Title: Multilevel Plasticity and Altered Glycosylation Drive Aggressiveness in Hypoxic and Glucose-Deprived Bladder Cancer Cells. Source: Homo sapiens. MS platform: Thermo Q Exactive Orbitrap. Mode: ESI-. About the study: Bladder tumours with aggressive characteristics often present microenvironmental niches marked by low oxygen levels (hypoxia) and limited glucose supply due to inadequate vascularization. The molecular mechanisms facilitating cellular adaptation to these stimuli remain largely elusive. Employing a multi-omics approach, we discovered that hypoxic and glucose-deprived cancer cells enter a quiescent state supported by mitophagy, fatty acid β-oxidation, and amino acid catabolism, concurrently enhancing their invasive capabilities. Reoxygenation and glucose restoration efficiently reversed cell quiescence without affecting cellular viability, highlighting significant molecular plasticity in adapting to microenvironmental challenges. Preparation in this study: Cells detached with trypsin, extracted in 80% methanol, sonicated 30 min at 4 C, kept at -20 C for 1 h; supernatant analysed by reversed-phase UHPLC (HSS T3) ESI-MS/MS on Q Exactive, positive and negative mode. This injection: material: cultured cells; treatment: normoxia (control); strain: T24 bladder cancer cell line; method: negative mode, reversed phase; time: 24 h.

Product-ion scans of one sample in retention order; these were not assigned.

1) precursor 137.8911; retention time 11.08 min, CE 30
96.9590 999
137.8910 613
77.9644 215
80.9640 76
79.9562 41

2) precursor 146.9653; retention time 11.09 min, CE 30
61.9872 999

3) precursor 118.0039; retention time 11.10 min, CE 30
66.0086 999
118.0042 183

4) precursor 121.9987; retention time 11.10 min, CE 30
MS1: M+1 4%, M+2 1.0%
61.9872 999
96.0195 980
64.0053 166
100.0955 145
50.0769 99

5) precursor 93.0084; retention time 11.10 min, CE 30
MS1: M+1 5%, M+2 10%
65.9974 999
93.0084 768
65.0133 347

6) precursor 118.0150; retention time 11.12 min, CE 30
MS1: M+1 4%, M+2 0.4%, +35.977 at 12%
66.0086 999
118.0152 718

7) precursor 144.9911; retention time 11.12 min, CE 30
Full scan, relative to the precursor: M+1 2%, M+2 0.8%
80.9947 999
115.9201 459
94.0035 236
66.0085 97
144.9912 74
90.0085 73
79.9561 60
80.9640 52
118.0156 50
62.9876 46
135.1212 42

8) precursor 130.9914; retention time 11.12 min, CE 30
61.9872 999

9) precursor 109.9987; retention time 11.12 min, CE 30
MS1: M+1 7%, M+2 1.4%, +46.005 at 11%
109.9987 999
99.9247 25
65.9974 22
66.0086 15
80.9638 15
61.9601 11

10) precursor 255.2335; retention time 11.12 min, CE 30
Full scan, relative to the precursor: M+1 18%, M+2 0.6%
255.2336 999
164.8979 66
95.9155 44
164.8532 41
186.0848 40
208.2653 39
164.8705 37
145.9890 31

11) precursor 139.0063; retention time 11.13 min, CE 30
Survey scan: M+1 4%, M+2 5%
96.9591 999
139.0065 309
97.9302 158

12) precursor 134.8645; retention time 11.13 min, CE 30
134.8651 999
99.9247 305

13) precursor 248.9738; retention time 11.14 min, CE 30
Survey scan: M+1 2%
248.9741 999
172.8100 55
95.8077 54
100.1709 50
110.6298 48
110.4093 48

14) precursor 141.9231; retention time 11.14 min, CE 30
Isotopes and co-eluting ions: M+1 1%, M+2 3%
99.9248 999
109.9330 144
100.9249 63
141.9232 55

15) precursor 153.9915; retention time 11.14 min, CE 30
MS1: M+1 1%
87.9993 999
153.9916 733
127.0254 533
85.0033 337

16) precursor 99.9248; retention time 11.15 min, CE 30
99.9248 999
85.2149 11
91.6461 10

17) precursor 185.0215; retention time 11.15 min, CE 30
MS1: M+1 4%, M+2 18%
90.0088 999
185.0219 216

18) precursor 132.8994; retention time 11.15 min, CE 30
132.8995 999
68.9946 419
115.9200 303
90.0087 127
112.9847 54
65.9972 29
116.9202 28
61.9870 27
71.0129 24
63.9913 24
59.9040 20

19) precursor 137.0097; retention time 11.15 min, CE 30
99.9246 999
109.9985 686
66.0083 656
137.0098 572
109.0033 366
77.9642 332
79.9561 284
65.9972 252
93.0337 223
80.9638 206
120.9600 191

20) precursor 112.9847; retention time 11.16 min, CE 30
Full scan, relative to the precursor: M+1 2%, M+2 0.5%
68.9946 999

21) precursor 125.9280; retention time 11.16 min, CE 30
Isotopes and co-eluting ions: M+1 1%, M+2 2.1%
125.9281 999
96.9592 17
116.9543 9

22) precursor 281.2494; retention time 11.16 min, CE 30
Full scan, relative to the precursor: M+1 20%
281.2496 999
70.3131 20

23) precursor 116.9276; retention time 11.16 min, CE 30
116.9277 999
66.0086 458
99.9249 221
90.0087 75
100.9250 27

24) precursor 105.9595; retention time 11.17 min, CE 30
105.9595 999
65.0133 72
92.6289 12
53.2061 10

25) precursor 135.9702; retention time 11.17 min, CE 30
135.9704 999
65.0134 204
93.0196 170
80.9641 163
66.0085 145
87.9991 76
99.9249 48
65.9972 39
105.9599 35
109.9989 27
109.0036 23
100.9253 20

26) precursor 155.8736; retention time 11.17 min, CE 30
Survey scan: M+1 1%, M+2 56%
57.9745 999
155.8740 749
85.0032 366
80.9640 275
77.0055 180
93.0005 56
113.9256 54

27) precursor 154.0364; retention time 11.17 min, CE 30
87.9994 999
127.0255 761
85.0033 469
96.9592 50

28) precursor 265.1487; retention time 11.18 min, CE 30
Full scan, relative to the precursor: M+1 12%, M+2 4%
265.1489 999
96.9591 694

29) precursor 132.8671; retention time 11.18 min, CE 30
132.8671 999
115.9199 290
68.9946 175
112.9844 39
61.9870 38
65.9971 36
90.0084 34
77.0132 32
63.9914 22
62.9844 19
126.9479 18
67.9315 16
71.0485 16

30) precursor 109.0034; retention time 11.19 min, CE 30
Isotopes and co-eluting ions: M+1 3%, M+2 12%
109.0030 999
99.9246 458
81.9924 352
65.0132 327
52.0081 261
94.9078 254
68.0819 223

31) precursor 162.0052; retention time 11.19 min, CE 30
115.9199 999
118.0151 334
66.0086 213
61.9872 120
116.9201 76
118.9918 43

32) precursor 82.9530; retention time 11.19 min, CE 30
82.9531 999
66.9581 69

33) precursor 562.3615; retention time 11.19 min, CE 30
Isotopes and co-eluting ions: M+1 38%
61.9872 999
431.9736 102
281.2495 84
164.8976 58
455.9375 56
162.1639 55
521.3757 55
214.8300 52
240.9336 50
107.9883 47

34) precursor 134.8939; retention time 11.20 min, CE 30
134.8940 999
99.9247 32
66.0086 6
67.9888 6
74.0934 6
65.0133 5

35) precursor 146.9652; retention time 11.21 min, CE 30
61.9872 999

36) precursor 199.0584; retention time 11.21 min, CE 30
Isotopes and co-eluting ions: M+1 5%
61.9872 999

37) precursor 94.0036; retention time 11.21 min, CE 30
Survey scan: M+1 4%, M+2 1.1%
94.0037 999
66.0086 175
79.9562 131
66.0168 90
60.0511 85
62.9599 73

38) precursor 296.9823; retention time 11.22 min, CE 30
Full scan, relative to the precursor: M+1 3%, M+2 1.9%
112.9847 999
68.9946 676
164.8926 128
183.0111 71
89.9116 70
134.0799 63
71.0766 59

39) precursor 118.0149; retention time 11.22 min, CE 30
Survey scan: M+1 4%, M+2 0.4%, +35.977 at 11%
66.0086 999
118.0152 718

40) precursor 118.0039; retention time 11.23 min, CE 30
66.0086 999
118.0042 177
